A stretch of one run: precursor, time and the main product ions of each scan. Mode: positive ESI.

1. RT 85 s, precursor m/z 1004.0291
943.991 100
764.645 43
838.023 28
798.731 27
807.140 27
944.986 25
939.525 23
944.066 23
851.591 21
906.246 21
949.556 21
944.825 20
790.104 19
895.625 17
944.892 11
924.648 10
945.100 6
640.448 4

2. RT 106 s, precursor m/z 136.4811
115.963 100
133.977 100
97.954 98
116.933 98
109.994 94
97.987 84
134.941 69
130.994 67

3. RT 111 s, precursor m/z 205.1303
138.963 100
174.985 99
156.975 81
143.985 56
174.940 51
166.972 50
133.975 49
142.985 43
158.975 41
176.985 41
200.990 40
122.974 37
182.977 36
192.957 35
186.973 13

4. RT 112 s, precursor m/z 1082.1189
161.107 100
144.081 67
49.061 44
115.057 44
86.951 36
145.083 36
162.120 36
939.796 34
155.064 30
146.084 25
158.086 16
959.440 6
228.908 5

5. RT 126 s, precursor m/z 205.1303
120.954 100
138.962 57
138.989 51
147.076 50
136.942 45
168.926 45
122.963 38
164.973 38
116.002 37
156.974 37
104.959 34
100.951 33
152.957 33
174.982 33
116.972 29
157.970 28
166.957 26
152.986 24
182.975 24
136.973 10
157.853 6

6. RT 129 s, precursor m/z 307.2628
263.900 100
251.147 52
247.896 47
198.954 46
239.882 46
152.956 44
237.871 40
154.955 39
264.913 39
268.893 39
216.941 37
138.169 35
160.901 35
209.872 35
254.956 35
170.956 34
231.080 32
219.091 30
232.925 29
217.956 29
225.941 26
230.907 26
235.946 26
282.913 25
266.911 20
230.959 16
264.709 7
219.026 5

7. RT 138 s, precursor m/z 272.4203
127.074 100
97.993 81
234.948 81
226.911 72
269.918 71
116.987 69
239.934 69
228.959 68
81.884 65
165.132 64
244.957 61
152.946 60
230.929 60
243.140 56
149.009 54
139.070 51
174.903 49
237.911 49
195.905 46
156.019 39
247.085 38
210.943 36
208.934 18
258.104 18
191.179 17
250.310 14

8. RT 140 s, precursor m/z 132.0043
107.148 100
116.928 96
104.947 21
120.778 11

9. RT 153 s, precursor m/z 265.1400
234.949 100
230.920 48
139.072 47
198.946 41
212.146 39
127.072 38
253.894 37
206.904 35
221.231 35
257.951 34
140.074 32
145.959 29
182.937 29
199.926 26
221.876 26
180.027 26
263.123 26
164.899 25
217.939 24
221.933 24
216.949 23
134.934 20
198.926 20
216.918 19
194.904 11
186.083 11
255.001 11
199.072 9

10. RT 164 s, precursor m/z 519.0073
507.499 100
498.476 62
451.492 47
476.289 41
380.974 35
442.489 35
348.901 34
498.995 34
369.921 33
442.983 33
384.846 32
386.467 32
451.995 31
480.473 31
509.487 31
213.086 29
480.989 28
393.829 26
420.809 26
426.282 26
428.761 25
463.498 25
498.511 25
382.205 25
395.472 25
424.468 25
509.020 25
343.919 24

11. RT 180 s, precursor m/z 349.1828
349.181 100
230.920 42
223.937 37
266.947 37
195.035 36
93.077 33
312.061 32
304.973 32
139.073 30
338.885 30
323.867 29
311.197 29
197.126 24
321.388 24
196.083 23
213.101 23
278.917 22
271.909 22
290.952 19
175.119 19
313.211 19
220.079 8

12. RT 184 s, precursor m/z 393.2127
354.903 100
149.022 93
309.865 89
384.375 67
258.910 65
359.895 65
331.215 63
345.385 59
305.855 57
170.972 56
206.915 56
329.847 55
188.035 52
281.347 51
311.172 51
314.204 51
175.082 48
296.913 48
280.980 47
298.886 47
381.460 47
386.046 44
387.884 42
115.031 41
314.836 41
321.202 38
377.910 37
388.261 37

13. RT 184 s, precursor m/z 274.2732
234.950 100
216.937 50
252.963 47
250.879 42
58.951 39
188.971 37
194.919 35
217.939 35
198.933 34
214.937 34
184.922 32
228.949 32
160.995 27
201.013 27
253.932 27
130.031 26
134.939 26
160.909 26
156.967 26
218.885 26
254.236 23
168.941 23
199.931 22
248.936 22
136.120 21
146.991 19
222.956 17
144.925 17

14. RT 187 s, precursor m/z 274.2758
234.951 100
252.961 81
198.930 76
216.939 59
204.980 39
138.125 36
222.947 36
113.113 34
199.920 34
218.950 34
130.999 33
149.009 33
261.929 32
139.069 32
232.916 30
234.908 30
158.922 28
213.940 27
131.017 26
261.126 26
136.928 26
197.168 26
112.919 25
235.957 25
212.915 24
263.907 24
194.915 24
193.911 23

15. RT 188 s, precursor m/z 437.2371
437.238 100
360.370 32
306.886 28
367.866 28
389.359 28
321.912 24
387.845 23
334.399 22
305.862 21
179.004 21
388.343 20
343.256 20
343.853 19
371.848 19
395.220 19
329.164 18
408.312 18
341.871 17
394.849 17
221.062 17
292.923 17
368.882 17
276.943 16
365.779 16
374.149 16
321.209 15
309.015 15
313.193 14

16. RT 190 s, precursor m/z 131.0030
116.934 100
56.669 60
50.611 10

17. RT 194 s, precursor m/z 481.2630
481.258 100
354.857 16
313.210 13
456.681 13
337.886 12
179.113 12
199.900 12
350.915 12
397.351 12
416.309 11
375.323 11
189.012 10
219.150 10
333.847 10
365.916 10
376.859 10
479.281 9
334.047 9
339.855 9
460.821 9
399.061 8
382.855 8
303.869 8
358.907 8
364.821 8
318.872 7
478.863 7
451.860 5

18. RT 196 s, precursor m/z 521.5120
480.482 100
424.977 73
498.556 66
389.940 52
507.490 52
451.493 48
460.493 45
489.485 44
386.475 43
442.991 43
476.846 43
389.308 40
433.470 40
360.363 40
442.482 40
451.992 40
347.154 38
379.996 36
452.855 36
453.486 36
472.919 36
490.070 36
498.991 36
333.193 35
441.482 35
519.190 35
474.820 33
402.889 33

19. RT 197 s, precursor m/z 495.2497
342.409 100
379.888 84
286.952 81
158.972 80
331.391 80
446.890 80
311.892 75
240.983 74
335.914 74
315.881 72
436.245 72
140.973 71
408.895 62
390.828 61
231.053 58
297.228 58
182.077 52
360.918 52
389.881 52
233.064 48
350.862 48
368.882 48
471.195 46
300.136 45
331.210 45
348.913 45
373.126 45
374.803 43

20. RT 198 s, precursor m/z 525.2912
525.289 100
489.718 11
213.040 10
365.106 10
423.118 9
512.950 9
422.830 9
347.822 8
495.935 8
504.892 8
322.887 8
391.662 8
313.197 7
361.398 7
433.760 7
259.137 7
366.860 7
368.901 7
411.332 7
254.106 7
373.915 7
426.024 7
433.172 7
147.023 6
416.930 6
191.025 6
506.811 6
380.852 6

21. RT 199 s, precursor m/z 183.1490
133.975 100
97.961 92
106.961 67
124.971 57
88.953 49
142.981 47
118.938 43
170.972 40
174.988 39
130.962 38
116.940 37
139.973 36
134.941 33
154.901 33
172.957 33
156.975 31
175.980 31
138.963 29
120.951 27
171.003 27
104.947 23
136.919 12
174.196 5

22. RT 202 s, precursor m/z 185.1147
115.969 100
88.950 70
133.981 65
106.963 65
124.973 55
142.983 52
163.960 38
148.955 35
112.077 34
118.941 31
97.962 31
100.935 29
172.970 29
104.956 28
138.965 26
140.956 26
120.954 25
134.951 25
156.970 25
136.025 23
152.954 18
174.980 18
149.126 12
136.159 11
126.971 8
134.111 7

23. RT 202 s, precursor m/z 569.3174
569.315 100
498.792 12
408.811 11
390.864 10
387.783 10
381.818 9
521.772 9
524.816 9
169.066 9
199.055 9
392.848 8
514.858 8
511.083 7
208.096 7
213.153 7
403.856 7
527.225 7
375.937 7
548.763 7
442.838 6
445.139 6
270.969 6
335.197 6
538.598 5
551.717 5
469.160 4
560.714 4
567.346 4

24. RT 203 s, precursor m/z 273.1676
234.954 100
216.941 62
49.052 44
165.889 43
97.986 41
112.900 40
161.986 40
230.932 39
97.970 38
230.247 38
270.066 38
260.910 37
231.943 36
154.992 34
211.226 34
98.978 34
226.918 34
198.932 32
252.958 32
152.954 31
194.946 31
250.873 31
142.916 30
139.074 30
254.963 30
168.923 29
208.932 27
180.917 26

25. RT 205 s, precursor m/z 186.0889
115.969 100
124.972 90
156.974 78
134.941 72
98.007 53
117.960 49
172.965 49
142.984 46
136.973 43
117.069 41
120.951 40
122.966 40
124.989 40
106.963 39
116.929 38
174.971 38
138.964 37
122.945 35
128.061 33
140.975 31
158.990 31
125.007 29
138.947 29
101.949 28
118.938 28
133.977 27
97.959 23
130.908 23

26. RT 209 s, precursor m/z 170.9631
116.930 100
134.939 58
106.959 44
115.968 40
126.021 40
124.960 39
118.925 34
98.098 33
115.061 31
121.023 30
133.979 28
98.025 25
112.919 24
91.034 21
117.017 12
136.148 11
132.913 8

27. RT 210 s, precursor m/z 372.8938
354.881 100
327.942 64
277.134 59
233.104 59
233.046 50
357.198 46
356.885 43
186.079 42
292.937 42
320.871 42
306.862 41
98.974 40
146.019 40
143.089 36
217.892 36
220.894 34
207.053 33
225.067 32
257.781 32
112.955 32
233.077 32
129.005 31
321.113 29
313.214 28
261.065 27
355.888 26
240.101 25
320.971 23

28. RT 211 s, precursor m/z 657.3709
657.365 100
517.225 30
457.327 24
434.269 22
483.138 22
479.455 20
354.669 19
491.286 19
591.720 19
290.091 18
408.827 18
524.373 18
534.819 18
512.752 17
535.311 17
560.755 15
444.869 15
586.795 15
603.296 14
391.001 13
564.752 13
501.817 12
530.774 12
359.058 11
498.205 11
630.294 11
646.931 11
524.078 11

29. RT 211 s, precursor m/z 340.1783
261.911 100
338.171 98
281.951 79
286.966 76
277.149 73
164.981 72
247.038 70
247.063 70
307.887 70
338.665 70
294.870 69
252.911 67
310.107 67
155.002 66
162.011 66
285.915 66
278.940 61
293.062 60
331.217 60
241.134 57
337.663 57
313.193 54
295.923 49
276.904 48
300.891 46
306.983 46
323.226 46
171.112 45

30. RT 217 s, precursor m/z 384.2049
384.201 100
330.783 33
221.136 32
270.897 30
205.132 29
336.896 29
290.989 29
355.104 29
337.086 27
328.901 27
206.927 26
359.857 26
331.228 25
269.912 24
323.223 24
228.214 23
287.023 23
363.257 23
281.901 23
341.056 23
357.375 22
373.107 21
295.229 21
364.904 20
331.152 20
341.225 20
345.260 20
342.890 19

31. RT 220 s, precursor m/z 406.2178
406.217 100
316.900 22
319.174 22
242.099 22
296.272 22
359.262 22
369.972 22
169.076 21
292.889 21
282.907 20
289.898 20
362.890 20
348.899 20
356.369 20
390.361 20
279.971 19
280.014 19
399.352 18
338.845 18
132.005 17
370.018 17
348.286 17
355.723 17
294.198 17
309.999 17
355.164 16
144.074 16
370.864 16

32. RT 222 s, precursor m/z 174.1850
156.961 100
158.967 53
120.936 48
142.984 48
120.952 47
171.967 38
138.951 36
115.910 34
157.968 33
131.927 26
170.961 26
152.946 24
98.953 22
140.962 21
118.986 21
122.945 19
148.949 19
156.176 19
167.955 19
153.907 17
131.973 13
139.127 11
159.085 7
138.989 6
139.950 4

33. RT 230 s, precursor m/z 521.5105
451.490 100
489.489 43
400.840 40
407.373 40
264.894 37
438.850 37
387.897 36
404.652 36
499.508 36
377.454 35
395.838 35
396.852 34
480.484 33
430.886 33
500.468 32
506.211 31
427.170 30
507.501 30
488.870 30
494.457 30
424.482 28
508.483 28
509.991 28
289.137 28
498.492 27
416.492 26
483.213 26
424.437 25

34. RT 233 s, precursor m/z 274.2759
102.091 100
152.946 99
216.938 85
158.927 49
256.266 46
198.931 45
234.950 43
240.958 42
248.955 39
251.918 39
228.962 38
106.101 36
131.003 36
180.948 35
138.965 34
214.913 34
147.117 34
257.973 34
140.918 33
172.922 33
252.966 33
173.931 32
187.095 32
218.956 32
256.295 32
269.918 32
170.964 31
253.954 31

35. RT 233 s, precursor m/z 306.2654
244.227 100
200.199 31
306.261 23
183.195 21
113.081 19
245.917 19
272.943 19
192.968 18
244.257 18
132.080 18
148.905 17
220.876 17
246.244 17
158.093 17
212.914 17
182.200 16
194.152 16
133.102 15
144.062 15
241.950 15
245.230 15
263.907 14
286.231 14
257.934 14
284.937 14
146.118 14
156.178 14
132.099 13

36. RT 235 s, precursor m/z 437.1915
437.191 100
307.018 29
364.878 25
358.813 22
351.888 20
261.860 19
294.112 19
307.901 19
308.910 18
311.717 18
319.881 18
333.862 18
408.859 18
395.193 17
342.849 16
393.842 16
148.074 14
426.151 14
310.931 13
377.199 13
426.323 13
295.191 12
312.912 12
368.878 12
176.067 11
213.095 11
341.236 11
412.867 11

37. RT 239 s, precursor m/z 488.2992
488.293 100
350.868 37
392.828 34
446.852 34
368.878 31
219.094 30
97.860 29
387.826 28
410.866 28
333.880 27
239.039 27
429.843 27
358.828 26
412.842 26
415.267 26
428.845 26
337.911 24
350.896 24
378.823 24
393.846 24
452.250 24
366.395 23
374.827 23
274.895 23
411.837 23
148.922 22
405.020 22
410.839 21

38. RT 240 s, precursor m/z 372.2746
354.885 100
166.980 67
234.055 62
311.081 58
259.906 57
290.894 55
135.027 53
263.126 51
352.874 51
195.079 48
338.892 47
226.995 46
260.914 45
336.879 45
234.899 44
271.060 44
334.876 43
89.056 42
130.996 39
329.876 39
253.872 37
173.096 34
347.872 34
356.879 34
302.885 33
331.243 33
352.911 29
355.884 29

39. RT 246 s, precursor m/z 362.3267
256.264 100
132.103 71
301.300 59
108.044 50
269.919 43
308.896 43
286.875 42
300.286 42
179.110 41
336.918 41
323.896 40
130.908 38
245.160 35
246.086 35
111.117 34
300.891 34
329.883 34
159.087 34
209.884 34
303.859 34
111.035 33
224.912 30
254.249 30
249.037 29
295.202 27
325.233 27
292.904 26
262.839 25

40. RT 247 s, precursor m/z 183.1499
133.980 100
156.976 68
106.961 59
116.929 53
138.947 52
115.969 45
88.954 40
133.915 40
124.953 39
138.966 36
174.986 31
120.949 30
158.992 29
124.976 28
154.945 27
170.967 26
112.961 23
118.936 22
97.993 18
128.972 16

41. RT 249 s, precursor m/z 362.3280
300.284 100
362.328 37
256.265 36
319.885 33
276.904 30
133.007 27
175.100 26
301.340 25
282.880 24
297.739 24
316.883 24
339.383 23
281.831 22
320.896 22
248.940 21
292.905 21
170.969 19
284.871 19
238.258 18
142.073 17
222.045 17
266.950 17
240.928 16
302.913 16
344.226 16
301.281 16
308.896 16
297.204 15

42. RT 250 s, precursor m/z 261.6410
236.946 100
244.938 50
240.931 50
246.935 50
205.100 48
215.926 46
241.946 46
245.933 46
182.969 44
214.931 44
103.908 43
200.928 42
198.932 41
252.050 41
168.973 40
205.037 38
212.999 37
255.930 37
143.993 36
162.954 36
166.028 35
181.075 34
218.938 33
256.958 33
234.953 32
214.998 32
200.207 31
214.213 29

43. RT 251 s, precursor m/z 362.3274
300.291 100
256.258 41
341.236 41
362.331 39
244.861 37
287.165 34
76.994 32
188.977 32
187.163 31
135.011 29
273.887 28
288.903 28
300.095 28
182.115 27
217.957 25
333.273 25
221.068 24
300.886 24
315.850 24
124.991 22
153.042 22
270.053 21
134.939 20
344.329 20
257.268 19
233.986 18
306.155 18
296.824 16

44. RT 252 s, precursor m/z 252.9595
234.951 100
198.928 78
200.932 68
252.960 66
240.135 52
142.056 42
108.075 40
217.948 38
139.050 34
180.925 33
216.940 32
123.044 32
157.916 32
226.121 31
236.951 30
105.067 28
231.029 28
119.085 28
127.079 25
237.945 25
117.927 24
184.974 24
111.090 24
208.920 24
101.951 23
144.997 23
225.114 23
235.953 23

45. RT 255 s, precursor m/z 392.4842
230.016 100
231.014 71
149.020 66
325.939 63
354.876 57
278.883 52
169.156 47
211.122 46
290.905 46
249.942 42
345.286 42
344.145 40
390.243 40
197.948 40
264.182 39
210.106 37
390.354 37
301.934 36
321.970 36
390.282 36
287.067 35
230.983 34
279.896 34
232.015 34
147.117 33
163.114 32
372.896 32
218.956 31

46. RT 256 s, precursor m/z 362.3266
300.292 100
256.260 80
301.292 69
218.127 46
273.947 41
311.176 39
233.080 37
215.897 33
338.911 32
262.846 32
133.109 31
290.891 30
206.089 30
193.117 29
258.904 29
304.192 29
318.925 29
321.852 29
329.876 29
146.110 28
195.919 28
323.223 28
359.243 28
212.237 27
236.884 27
333.255 27
246.885 27
132.098 26

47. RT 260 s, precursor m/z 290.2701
228.233 100
242.247 72
288.290 46
200.937 39
232.937 37
242.062 34
198.929 33
195.010 32
158.927 31
102.094 30
128.888 30
133.007 30
213.923 30
276.904 29
209.867 29
179.982 28
272.253 27
290.272 25
216.950 24
248.212 24
144.966 23
152.003 23
114.993 23
262.146 23
97.991 22
219.189 22
249.183 22
184.204 21

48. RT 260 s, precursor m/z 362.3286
300.292 100
301.291 70
132.102 38
256.263 33
137.010 22
214.249 20
336.170 20
215.885 20
275.268 18
146.115 17
162.974 17
181.083 17
236.925 17
302.290 17
362.333 17
310.913 17
318.308 16
292.893 16
201.159 15
267.126 14
304.893 14
212.239 13
244.003 13
258.242 13
335.251 13
304.969 13
314.310 13
314.875 13

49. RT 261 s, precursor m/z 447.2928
447.291 100
314.257 27
381.386 22
310.195 17
253.923 17
227.142 15
414.870 15
419.302 15
302.152 15
337.246 15
405.384 15
294.887 14
395.197 14
124.006 14
287.954 14
416.878 14
213.162 13
400.884 13
304.962 13
274.994 12
390.875 12
392.828 12
256.216 11
370.883 11
389.343 11
413.878 11
174.023 11
373.915 11

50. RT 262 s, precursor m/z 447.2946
447.290 100
340.975 19
223.099 18
292.908 18
274.951 17
389.175 17
354.864 16
228.145 15
275.889 15
338.896 15
444.241 15
257.143 14
157.099 14
222.155 14
304.830 13
133.033 13
357.259 13
414.072 13
412.273 13
129.048 12
213.127 12
341.177 12
251.239 11
294.904 11
382.055 11
342.799 11
364.107 10
369.115 10

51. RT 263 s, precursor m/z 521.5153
498.495 100
489.494 46
407.003 31
188.103 28
442.486 28
301.899 28
427.355 27
436.831 26
300.133 24
446.659 24
507.486 22
414.347 22
277.179 21
451.494 21
269.223 21
308.910 21
480.471 21
451.985 20
390.915 20
449.838 20
484.201 20
430.894 19
236.123 19
387.098 19
397.065 19
267.161 18
444.824 18
468.733 18

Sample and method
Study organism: Bryozoan and Tunicates
MS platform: maXis
Preparation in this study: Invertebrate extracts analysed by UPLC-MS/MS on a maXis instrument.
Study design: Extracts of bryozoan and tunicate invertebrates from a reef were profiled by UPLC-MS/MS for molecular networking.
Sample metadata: method: UPLC-MS/MS, maXis; material: invertebrate extract (bryozoan or tunicate)
Study: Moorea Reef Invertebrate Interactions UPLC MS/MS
